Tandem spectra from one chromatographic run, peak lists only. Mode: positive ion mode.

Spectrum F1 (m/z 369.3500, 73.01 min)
m/z	int
135.050	54
147.055	47
161.105	52
175.082	32
189.123	40
203.124	51
215.157	38
229.196	34
233.194	67
243.136	100
257.199	57
259.187	52
273.198	41
287.228	60

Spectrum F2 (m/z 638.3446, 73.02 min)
m/z	int
393.089	9
394.093	8
525.184	9
526.187	29
581.247	14
582.250	100

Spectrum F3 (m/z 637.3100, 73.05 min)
m/z	int
393.089	6
525.184	18
581.248	100
637.310	38

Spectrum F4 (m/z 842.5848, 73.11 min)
m/z	int
184.148	40
577.318	13
583.455	18
585.617	13
758.323	11
765.522	21
784.967	11
795.828	53
796.824	12
805.986	12
807.007	11
823.888	76
824.821	100
825.607	43

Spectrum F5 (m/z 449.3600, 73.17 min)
m/z	int
85.101	35
99.068	35
141.085	67
142.089	72
143.165	20
289.204	41
290.266	100
291.225	86
307.214	13
308.165	41
309.199	36
389.263	24
393.157	21
431.530	69

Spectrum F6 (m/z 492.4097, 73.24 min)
m/z	int
105.907	61
109.101	95
133.889	67
195.038	100
228.235	87
260.942	71
279.143	76
351.728	63
361.010	65
400.140	59
402.349	70
444.761	60
445.203	61
459.924	64

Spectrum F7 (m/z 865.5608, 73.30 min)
m/z	int
340.086	14
473.497	78
491.495	100
847.725	7
848.584	10

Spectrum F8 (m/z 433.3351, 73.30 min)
m/z	int
98.985	100
149.024	18
208.955	12
210.952	14
244.999	8

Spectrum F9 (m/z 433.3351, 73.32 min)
m/z	int
99.135	17
127.148	47
141.119	61
148.946	18
211.032	9
275.052	100
289.114	83
293.211	29
307.236	24
320.924	62
322.873	50
377.110	26
415.463	13
416.398	15

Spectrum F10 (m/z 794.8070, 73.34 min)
m/z	int
381.396	6
423.449	6
451.504	7
495.519	29
507.578	9
509.509	8
521.546	48
523.546	100
535.557	19
537.548	13
549.542	55
551.594	13
577.604	9
777.787	12

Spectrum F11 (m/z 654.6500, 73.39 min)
m/z	int
107.132	31
112.032	33
137.133	29
213.187	35
241.217	87
269.249	61
311.294	45
345.361	33
405.969	32
423.420	63
451.451	100
525.365	31
550.624	33
574.264	29

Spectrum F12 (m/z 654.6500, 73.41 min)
m/z	int
213.228	12
241.195	37
255.229	12
269.260	35
283.345	9
381.429	10
395.453	13
409.495	10
423.454	59
437.447	27
451.486	100
465.510	20
636.846	16
637.503	45

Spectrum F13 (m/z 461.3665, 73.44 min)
m/z	int
99.072	43
141.058	62
149.026	7
155.049	54
289.105	100
302.369	9
303.224	70
307.251	32
321.194	33
425.846	5
443.448	21
444.446	5

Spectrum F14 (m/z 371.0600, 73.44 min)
m/z	int
116.969	13
195.038	100
268.952	9
310.999	10
329.010	14
353.046	4
371.057	7

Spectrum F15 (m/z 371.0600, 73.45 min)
m/z	int
161.039	4
194.987	21
259.145	13
294.952	9
310.967	9
328.954	100
353.032	15
355.155	8

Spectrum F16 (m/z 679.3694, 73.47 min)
m/z	int
455.437	8
505.464	10
586.234	6
595.601	10
617.626	6
619.393	11
621.646	6
623.608	20
627.653	8
633.489	8
635.547	8
661.314	100
662.459	62
670.631	10

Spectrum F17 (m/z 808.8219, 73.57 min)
m/z	int
367.362	15
395.368	19
423.401	42
451.442	25
479.534	23
507.528	13
509.499	35
521.490	15
523.471	21
535.492	45
537.515	100
549.488	49
563.509	29
791.731	14

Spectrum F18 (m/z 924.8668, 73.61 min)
m/z	int
313.384	6
577.729	36
578.680	33
579.627	18
601.559	7
603.653	18
604.683	9
623.735	8
624.718	8
625.649	33
627.471	6
651.695	20
906.987	33
907.918	100

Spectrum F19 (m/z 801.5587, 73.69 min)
m/z	int
95.086	4
184.074	77
219.176	100
429.480	4

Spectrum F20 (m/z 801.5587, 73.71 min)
m/z	int
203.115	6
219.110	100
728.402	9
783.030	9
784.330	30

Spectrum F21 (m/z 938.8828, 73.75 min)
m/z	int
451.495	17
479.726	14
497.489	24
525.671	11
591.605	15
664.778	26
679.782	19
685.411	32
686.383	98
834.637	15
877.084	13
920.885	100
921.877	59
923.755	16

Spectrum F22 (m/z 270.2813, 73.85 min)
m/z	int
158.138	100
212.267	5
226.182	4
252.274	16
253.245	9

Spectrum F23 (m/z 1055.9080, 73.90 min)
m/z	int
551.299	18
551.963	12
727.611	12
803.524	44
924.036	12
935.545	12
991.865	13
995.788	17
1013.176	18
1019.957	16
1026.662	17
1027.945	16
1038.120	100
1039.065	30

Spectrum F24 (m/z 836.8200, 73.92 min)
m/z	int
423.405	68
437.387	55
451.426	80
465.473	39
479.426	46
493.464	39
537.546	85
549.620	47
551.532	46
563.593	93
564.590	55
565.520	100
577.629	57
819.805	83

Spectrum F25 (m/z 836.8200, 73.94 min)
m/z	int
409.467	39
423.367	82
437.424	72
451.451	87
465.447	36
479.559	41
537.492	87
549.528	55
551.595	54
563.522	78
564.573	48
565.541	100
577.546	64
819.768	86

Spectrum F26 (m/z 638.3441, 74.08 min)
m/z	int
337.027	6
393.089	12
394.092	10
525.183	9
526.187	33
581.247	11
582.250	100

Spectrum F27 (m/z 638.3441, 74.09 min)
m/z	int
581.266	14
582.243	100
621.273	19

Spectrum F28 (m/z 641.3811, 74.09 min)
m/z	int
95.086	58
109.102	100
123.117	51
137.133	78
195.037	99
257.006	36
276.958	38
283.267	64
301.358	39
357.199	43
461.170	45
462.540	44
569.783	42
623.641	48

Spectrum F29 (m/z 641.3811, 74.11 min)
m/z	int
194.942	100
267.258	33
285.031	9
340.166	20
406.008	8
417.257	10
477.096	8
483.521	8
515.765	11
585.300	28
606.566	18
622.814	19
623.648	86
624.513	52

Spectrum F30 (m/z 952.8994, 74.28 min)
m/z	int
577.613	10
603.600	19
604.630	10
605.735	28
606.705	33
607.745	34
625.652	12
629.728	10
651.510	16
653.588	51
845.705	18
875.536	17
935.219	32
935.909	100

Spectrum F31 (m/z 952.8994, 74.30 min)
m/z	int
603.493	18
605.601	26
606.536	24
607.605	28
621.453	6
629.661	13
651.568	18
653.628	29
679.488	9
845.573	11
875.729	10
905.691	9
935.261	37
935.887	100

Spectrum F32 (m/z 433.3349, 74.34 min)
m/z	int
98.985	36
147.118	10
149.024	100
208.953	7
210.951	6
244.999	20
321.032	7
377.096	11

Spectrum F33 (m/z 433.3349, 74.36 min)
m/z	int
85.107	50
99.095	15
127.107	67
141.146	71
148.992	23
275.065	98
289.160	100
293.105	38
307.290	26
321.019	46
322.974	20
377.094	21
415.341	25
433.336	28

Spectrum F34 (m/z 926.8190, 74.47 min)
m/z	int
577.594	21
579.632	11
603.601	8
605.635	25
625.606	20
627.584	28
653.565	24
891.886	6
908.907	10
909.905	100

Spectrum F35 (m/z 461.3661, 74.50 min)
m/z	int
85.109	31
99.088	38
141.144	62
149.022	14
155.132	53
289.206	100
303.099	90
307.187	42
321.237	30
443.446	24

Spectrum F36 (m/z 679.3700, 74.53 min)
m/z	int
97.102	100
101.998	64
120.855	70
178.107	64
238.038	68
245.239	70
324.754	72
451.000	69
515.210	71
657.504	79

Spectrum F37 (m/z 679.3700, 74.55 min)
m/z	int
159.121	26
219.092	20
266.281	19
423.448	18
465.475	37
493.524	19
537.373	19
623.527	30
636.780	26
647.967	25
651.028	27
660.936	100
661.787	96
662.579	100

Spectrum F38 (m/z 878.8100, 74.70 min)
m/z	int
423.441	5
493.470	6
551.530	7
576.549	9
577.571	59
578.558	63
579.541	100
581.565	7
603.540	9
604.581	30
605.581	67
606.630	8
607.687	9
861.800	28

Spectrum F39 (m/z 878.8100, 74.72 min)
m/z	int
423.479	5
493.559	7
576.594	6
577.603	49
578.594	56
579.601	100
580.597	5
581.723	5
603.643	6
604.610	25
605.612	62
606.689	7
607.600	9
861.810	25

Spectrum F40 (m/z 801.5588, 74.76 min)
m/z	int
95.087	4
97.102	5
123.118	4
184.075	39
219.176	100
231.267	4

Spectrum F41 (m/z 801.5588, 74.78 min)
m/z	int
203.058	6
219.133	100
728.300	11
782.930	6
784.297	34

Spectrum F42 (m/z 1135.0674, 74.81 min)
m/z	int
833.854	59
861.869	100
889.933	15

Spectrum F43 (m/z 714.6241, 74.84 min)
m/z	int
369.434	32
430.356	9
441.389	17
551.646	26
565.636	10
573.631	18
617.037	8
641.063	10
655.760	9
663.499	8
679.193	12
679.845	14
696.674	100
697.609	25

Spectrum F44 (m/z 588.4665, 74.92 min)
m/z	int
168.200	87
187.107	72
261.031	90
364.997	91
365.392	76
434.497	87
458.664	93
514.368	100
518.396	93

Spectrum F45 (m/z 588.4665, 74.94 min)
m/z	int
142.073	50
307.150	18
324.388	10
433.462	8
447.370	13
465.425	9
478.369	8
528.573	18
536.615	11
543.567	9
552.489	10
560.820	8
570.414	49
571.576	100

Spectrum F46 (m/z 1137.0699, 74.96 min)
m/z	int
833.943	7
834.865	31
835.793	50
861.824	10
862.884	64
863.831	100
891.006	8
892.005	10
1119.208	6
1120.307	5

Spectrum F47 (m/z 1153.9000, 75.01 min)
m/z	int
577.213	6
985.983	9
986.906	57
1004.773	27
1058.210	6
1058.952	42
1070.758	7
1076.998	8
1088.741	94
1100.902	14
1118.911	100
1135.192	13
1136.076	17
1136.957	32

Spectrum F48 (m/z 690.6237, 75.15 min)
m/z	int
381.427	11
492.687	10
495.152	9
499.665	6
507.032	11
546.966	9
604.682	7
618.881	7
630.622	10
647.496	6
654.748	13
658.848	7
672.657	100
673.543	17

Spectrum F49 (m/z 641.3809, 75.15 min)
m/z	int
97.101	43
109.102	59
123.118	71
160.820	43
195.036	100
229.211	47
365.231	53
585.261	76

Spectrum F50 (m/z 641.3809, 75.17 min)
m/z	int
135.063	8
194.993	100
267.238	19
406.324	8
415.107	11
461.274	8
582.591	10
585.395	36
597.423	14
606.729	19
614.469	7
622.817	35
623.617	64
624.563	57

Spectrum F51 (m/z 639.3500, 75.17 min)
m/z	int
331.134	4
339.034	4
394.089	4
395.095	5
433.157	5
526.187	10
527.190	22
582.250	21
583.253	100

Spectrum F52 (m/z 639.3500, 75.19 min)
m/z	int
386.960	4
433.235	5
582.324	21
583.324	100
620.698	5
621.569	9
622.439	44

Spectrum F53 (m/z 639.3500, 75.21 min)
m/z	int
433.336	5
582.359	25
583.324	100
584.540	5
621.747	17
622.471	26

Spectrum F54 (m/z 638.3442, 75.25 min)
m/z	int
337.026	4
393.089	9
394.092	7
525.184	9
526.187	27
581.247	15
582.250	100

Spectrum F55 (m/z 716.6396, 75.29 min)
m/z	int
282.274	10
369.407	40
576.800	7
609.429	17
655.319	6
656.783	12
666.879	8
670.904	7
672.380	6
680.771	9
681.572	8
689.306	6
698.733	100
699.735	41

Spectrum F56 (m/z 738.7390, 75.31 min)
m/z	int
297.223	39
325.305	56
353.414	75
367.391	26
378.292	41
381.373	28
409.447	27
423.414	94
437.527	26
451.512	100
479.517	91
507.592	26
597.489	44
721.659	51

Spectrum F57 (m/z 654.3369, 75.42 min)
m/z	int
95.086	39
137.133	33
194.949	34
246.149	46
247.069	33
280.912	37
347.754	33
364.353	34
410.379	36
550.881	40
581.243	100
598.229	54

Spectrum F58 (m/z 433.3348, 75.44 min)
m/z	int
95.086	5
98.985	67
133.102	4
147.118	14
149.024	100
208.955	5
210.951	11
215.143	5
244.999	31
321.031	8
377.094	20

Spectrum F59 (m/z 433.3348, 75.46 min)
m/z	int
85.112	38
127.099	52
141.047	66
149.042	20
275.152	85
289.063	100
293.118	29
307.130	27
318.993	8
321.021	24
322.991	23
377.096	18
415.482	16
416.294	13

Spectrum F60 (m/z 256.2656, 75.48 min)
m/z	int
102.072	25
124.092	14
155.035	13
165.082	18
166.933	13
172.171	21
180.020	68
183.092	20
196.192	16
210.815	25
214.147	56
220.246	44
224.201	61
239.188	100

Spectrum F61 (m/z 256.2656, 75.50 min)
m/z	int
135.134	8
175.083	20
177.945	10
180.139	17
185.107	10
196.077	36
197.123	7
210.059	9
214.197	8
220.236	19
224.199	15
228.237	23
238.161	100
239.182	41

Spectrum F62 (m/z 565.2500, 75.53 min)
m/z	int
215.139	5
271.227	12
279.086	4
282.311	4
309.344	15
327.300	5
335.194	15
453.195	8
509.237	100
547.105	5
547.788	9
548.517	5

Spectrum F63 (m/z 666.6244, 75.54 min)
m/z	int
100.022	7
147.037	7
168.126	7
236.286	8
335.172	13
509.190	31
515.321	9
528.695	8
565.250	15
607.162	7
621.314	100
628.455	10

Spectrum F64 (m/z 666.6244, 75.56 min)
m/z	int
369.417	26
415.198	5
592.597	4
610.538	5
621.352	100
622.497	8
648.524	25
649.736	32

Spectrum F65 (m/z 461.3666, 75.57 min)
m/z	int
97.134	6
99.084	45
113.121	6
141.065	98
149.107	12
155.091	58
287.340	4
289.124	100
303.089	86
307.288	48
321.267	29
401.284	6
405.248	6
443.465	19

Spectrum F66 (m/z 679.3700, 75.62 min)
m/z	int
195.006	8
271.202	8
311.193	10
385.304	10
479.793	10
511.591	10
533.785	8
593.873	7
621.607	11
623.496	15
641.416	10
643.464	11
661.554	100
662.494	51

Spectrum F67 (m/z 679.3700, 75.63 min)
m/z	int
353.430	17
396.465	12
493.450	16
538.613	10
541.608	12
552.572	13
561.585	14
567.429	30
605.533	15
619.353	15
623.444	25
661.679	100
662.632	70
675.211	11

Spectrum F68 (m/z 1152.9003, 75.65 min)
m/z	int
289.120	5
985.834	68
1003.785	31
1057.862	42
1075.795	5
1087.883	100
1099.908	17
1117.820	91
1119.019	5
1134.272	4
1135.255	9
1135.924	28

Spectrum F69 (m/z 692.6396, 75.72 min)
m/z	int
136.972	33
137.133	32
184.075	100
223.182	26
223.199	28
325.921	31
404.342	29
500.696	34
560.962	28
677.971	30

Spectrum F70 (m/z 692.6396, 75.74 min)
m/z	int
633.703	4
662.360	8
674.756	33
675.783	100

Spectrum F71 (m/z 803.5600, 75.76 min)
m/z	int
203.166	10
219.127	97
220.063	100
221.115	11
551.183	16
561.521	11
709.243	14
729.924	16
730.603	11
768.904	16
771.993	11
784.989	28
785.911	72
786.645	59

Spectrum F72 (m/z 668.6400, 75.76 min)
m/z	int
109.105	54
127.948	62
137.010	54
311.296	100
342.686	58
391.872	57
392.869	64
405.082	66
470.036	62
501.657	65
550.471	55
614.407	68
639.127	60
640.392	75

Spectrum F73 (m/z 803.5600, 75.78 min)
m/z	int
219.190	87
220.109	100
221.166	11
505.161	6
519.625	7
551.296	9
562.637	6
709.320	11
730.532	14
769.850	6
773.591	6
785.026	34
785.917	43
786.637	55

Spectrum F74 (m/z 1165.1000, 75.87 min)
m/z	int
861.915	18
862.831	66
863.800	93
889.844	12
890.866	56
891.863	100
920.006	6
1147.185	8

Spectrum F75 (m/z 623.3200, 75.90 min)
m/z	int
117.011	9
147.118	8
148.122	3
244.999	5
272.210	3
353.192	3
377.093	3
378.096	4
417.161	4
433.157	23
434.160	37
435.163	16
511.191	3
623.321	100

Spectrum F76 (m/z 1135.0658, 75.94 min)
m/z	int
833.853	78
861.794	100
862.437	5
889.932	29

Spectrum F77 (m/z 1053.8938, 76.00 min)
m/z	int
419.206	68
431.332	61
475.262	22
487.277	100
531.393	23
671.545	24
755.756	78
757.761	36
783.713	79
801.641	30
993.976	23
997.650	54
1035.721	37
1036.367	47

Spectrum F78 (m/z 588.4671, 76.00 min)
m/z	int
97.102	37
98.031	34
100.084	30
105.122	32
114.035	37
128.108	42
131.128	37
142.123	100
143.173	37
179.826	33
266.920	35
342.423	37
425.072	34
452.898	36

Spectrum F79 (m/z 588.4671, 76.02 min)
m/z	int
142.127	75
246.176	17
290.305	12
315.361	12
349.242	12
461.336	20
462.732	18
470.268	9
501.149	18
532.477	18
552.526	16
554.629	19
570.578	83
571.505	100

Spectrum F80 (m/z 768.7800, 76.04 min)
m/z	int
298.316	22
354.374	23
481.551	25
495.524	56
508.815	58
509.555	94
522.743	20
523.533	93
536.575	20
537.626	55
551.735	22
627.629	100
750.603	35
751.363	42

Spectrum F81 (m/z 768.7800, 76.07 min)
m/z	int
298.295	11
354.395	14
481.506	12
487.423	20
495.452	36
508.568	13
509.558	60
523.592	70
536.727	26
537.518	13
627.593	100
750.723	42
751.864	29
768.787	82

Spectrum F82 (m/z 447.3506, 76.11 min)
m/z	int
85.103	24
99.104	22
141.080	69
148.995	6
287.844	4
289.092	100
307.133	35

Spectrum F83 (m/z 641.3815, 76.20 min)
m/z	int
93.896	30
109.102	42
190.036	37
195.036	100
244.019	40
247.302	38
283.265	53
296.884	39
421.993	34

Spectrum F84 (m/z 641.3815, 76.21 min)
m/z	int
194.932	100
197.074	13
267.243	11
283.263	10
340.083	19
449.306	13
473.422	17
571.517	18
584.273	32
585.438	36
598.773	10
623.658	97
624.545	51
632.483	12

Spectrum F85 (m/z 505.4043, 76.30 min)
m/z	int
165.112	6
195.071	8
221.142	5
255.315	5
306.282	5
469.515	7
470.417	5
478.340	11
486.521	8
487.552	44
488.375	100
489.234	6
497.203	5
505.397	56

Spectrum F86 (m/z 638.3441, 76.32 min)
m/z	int
337.027	4
393.089	9
394.093	7
525.184	8
526.187	27
581.247	15
582.250	100

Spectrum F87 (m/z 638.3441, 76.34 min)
m/z	int
581.331	15
582.308	100
583.313	4
621.454	13

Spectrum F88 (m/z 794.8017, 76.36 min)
m/z	int
325.317	26
353.422	66
367.429	26
381.332	69
395.429	36
409.423	91
423.428	92
437.513	34
451.485	96
479.504	100
493.577	25
507.552	39
521.577	26
523.538	23

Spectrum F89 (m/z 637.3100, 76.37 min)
m/z	int
393.089	5
525.184	19
581.247	100
637.310	38

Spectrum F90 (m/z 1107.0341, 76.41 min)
m/z	int
451.512	8
507.589	6
693.604	4
721.731	9
805.896	56
833.864	100
861.935	46
889.967	9
1088.801	5

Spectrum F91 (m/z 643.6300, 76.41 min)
m/z	int
101.099	70
109.102	100
131.923	62
145.009	69
151.864	64
199.093	64
531.998	89
583.833	65

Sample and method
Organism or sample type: Mus musculus
Instrument: LTQ Orbitrap Velos
Preparation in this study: Lipid extraction from about 2x10^5 dendritic cells; LC-MS in positive ion mode on an LTQ Orbitrap Velos.
Time: 8 h
Treatment: West Nile virus wild type (WNV-NY)
Material: dendritic cells
Method: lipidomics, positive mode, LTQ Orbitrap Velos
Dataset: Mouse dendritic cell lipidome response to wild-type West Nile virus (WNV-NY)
